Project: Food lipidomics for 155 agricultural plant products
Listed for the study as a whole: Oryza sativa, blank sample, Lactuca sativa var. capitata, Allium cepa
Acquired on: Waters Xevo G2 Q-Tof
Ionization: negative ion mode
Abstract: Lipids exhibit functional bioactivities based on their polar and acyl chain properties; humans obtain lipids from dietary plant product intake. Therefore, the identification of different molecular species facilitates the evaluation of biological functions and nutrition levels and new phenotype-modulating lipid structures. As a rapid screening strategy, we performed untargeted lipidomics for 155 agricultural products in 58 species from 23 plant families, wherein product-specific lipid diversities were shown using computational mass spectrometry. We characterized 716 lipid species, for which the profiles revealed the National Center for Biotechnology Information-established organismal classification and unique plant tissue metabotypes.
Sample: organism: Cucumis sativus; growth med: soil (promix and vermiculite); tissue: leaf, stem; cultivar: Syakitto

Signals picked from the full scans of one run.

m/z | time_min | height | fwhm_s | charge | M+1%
819.5287 | 8.22 | 2.0e2 | 2 | - | -
127.0545 | 8.22 | 2.8e2 | 2 | - | -
324.7141 | 8.22 | 2.4e2 | 2 | - | -
299.2010 | 8.23 | 5.7e2 | 2 | - | -
136.0494 | 8.23 | 2.3e2 | 1 | - | -
320.7173 | 8.23 | 3.0e2 | 2 | - | -
134.0327 | 8.23 | 2.3e2 | 2 | - | -
694.4580 | 8.24 | 6.0e2 | 3 | - | -
160.8939 | 8.24 | 1.9e2 | 3 | - | -
938.5296 | 8.26 | 4.7e2 | 2 | - | -
734.4650 | 8.26 | 3.1e2 | 4 | - | -
672.4603 | 8.26 | 2.4e2 | 1 | - | -
124.0563 | 8.26 | 2.1e2 | 2 | - | -
197.8107 | 8.27 | 7.2e2 | 4 | - | -
123.0509 | 8.27 | 5.2e2 | 2 | - | -
219.8458 | 8.27 | 3.9e2 | 7 | - | -
840.5911 | 8.28 | 2.0e2 | 1 | - | -
299.2067 | 8.28 | 5.2e2 | 3 | - | -
159.9798 | 8.28 | 3.6e2 | 4 | - | -
757.4578 | 8.28 | 3.3e2 | 3 | - | -
219.8493 | 8.28 | 2.1e2 | 2 | - | -
180.8384 | 8.29 | 6.9e2 | 2 | - | -
195.8118 | 8.29 | 5.5e2 | 3 | - | -
951.5255 | 8.29 | 3.6e2 | 2 | - | -
142.8841 | 8.29 | 3.1e2 | 3 | - | -
755.4515 | 8.29 | 2.0e2 | 3 | - | -
819.5239 | 8.30 | 3.7e2 | 2 | - | -
756.4451 | 8.30 | 2.8e2 | 2 | - | -
672.4629 | 8.31 | 4.0e2 | 1 | - | -
694.4562 | 8.31 | 3.6e2 | 4 | - | -
123.0574 | 8.31 | 2.8e2 | 1 | - | -
691.4347 | 8.32 | 7.2e2 | 14 | - | -
819.5418 | 8.32 | 2.9e2 | 2 | - | -
134.8973 | 8.32 | 2.2e2 | 2 | - | -
199.8054 | 8.32 | 3.2e2 | 1 | - | -
144.8834 | 8.33 | 6.2e2 | 2 | - | -
756.4501 | 8.33 | 2.2e2 | 3 | - | -
243.9016 | 8.33 | 2.0e2 | 2 | - | -
754.4421 | 8.33 | 3.3e2 | 2 | - | -
938.5389 | 8.33 | 4.8e2 | 5 | - | -
144.8783 | 8.33 | 3.0e2 | 3 | - | -
809.4874 | 8.34 | 2.5e2 | 3 | - | -
981.5868 | 8.34 | 2.3e2 | 1 | - | -
778.4495 | 8.34 | 3.7e2 | 2 | - | -
699.5157 | 8.34 | 2.1e2 | 2 | - | -
322.7222 | 8.35 | 3.2e2 | 2 | - | -
734.4463 | 8.35 | 2.9e2 | 2 | - | -
695.4714 | 8.36 | 7.2e2 | 2 | - | -
671.4604 | 8.37 | 7.6e2 | 2 | - | -
106.0418 | 8.37 | 2.9e2 | 12 | - | -
951.5305 | 8.37 | 2.2e2 | 6 | - | -
696.4620 | 8.38 | 3.6e2 | 2 | - | -
318.7173 | 8.38 | 2.1e2 | 2 | - | -
320.7171 | 8.38 | 4.0e2 | 3 | - | -
791.4138 | 8.38 | 2.4e2 | 3 | - | -
699.4907 | 8.38 | 2.2e2 | 3 | - | -
951.5132 | 8.39 | 3.4e2 | 5 | - | -
778.4317 | 8.39 | 2.4e2 | 2 | - | -
694.4644 | 8.39 | 3.3e2 | 2 | - | -
127.0518 | 8.39 | 3.1e2 | 5 | - | -
199.8063 | 8.40 | 5.0e2 | 2 | - | -
430.6345 | 8.40 | 3.3e2 | 3 | - | -
672.4848 | 8.40 | 3.1e2 | 2 | - | -
136.0517 | 8.41 | 2.6e2 | 4 | - | -
134.0352 | 8.41 | 2.5e2 | 3 | - | -
101.9346 | 8.41 | 2.1e2 | 4 | - | -
1022.8466 | 8.42 | 4.3e2 | 2 | - | -
130.0442 | 8.42 | 2.2e2 | 3 | - | -
142.8842 | 8.42 | 2.5e2 | 3 | - | -
219.8476 | 8.42 | 2.3e2 | 2 | - | -
692.4344 | 8.43 | 4.2e2 | 2 | - | -
953.5261 | 8.43 | 2.6e2 | 2 | - | -
322.7160 | 8.43 | 3.0e2 | 3 | - | -
146.9662 | 8.43 | 2.9e2 | 5 | - | -
299.2039 | 8.44 | 5.9e2 | 4 | - | -
204.9318 | 8.44 | 3.7e2 | 1 | - | -
144.8803 | 8.44 | 5.4e2 | 2 | - | -
734.4682 | 8.44 | 3.5e2 | 2 | - | -
697.4829 | 8.44 | 3.0e2 | 3 | - | -
756.4416 | 8.44 | 2.3e2 | 2 | - | -
1021.8201 | 8.45 | 3.2e2 | 2 | 1 | 89
320.7157 | 8.45 | 2.9e2 | 6 | - | -
696.4629 | 8.46 | 2.4e2 | 3 | - | -
182.8389 | 8.46 | 2.2e2 | 2 | - | -
142.8833 | 8.46 | 3.2e2 | 3 | - | -
300.2042 | 8.47 | 2.4e2 | 1 | - | -
691.4336 | 8.47 | 4.7e2 | 2 | - | -
138.0234 | 8.47 | 2.0e2 | 2 | - | -
691.4423 | 8.48 | 7.3e2 | 4 | 1 | 28
243.8996 | 8.48 | 2.8e2 | 3 | - | -
673.4834 | 8.48 | 2.3e2 | 2 | - | -
868.6175 | 8.48 | 2.0e2 | 1 | - | -
136.0513 | 8.48 | 2.1e2 | 2 | - | -
732.4328 | 8.49 | 2.7e2 | 2 | - | -
695.4723 | 8.49 | 7.8e2 | 4 | - | -
694.4552 | 8.49 | 4.1e2 | 2 | - | -
485.2842 | 8.49 | 3.1e2 | 1 | - | -
187.9413 | 8.49 | 2.4e2 | 2 | - | -
937.5450 | 8.50 | 5.9e2 | 2 | - | -
221.8457 | 8.50 | 2.7e2 | 2 | - | -
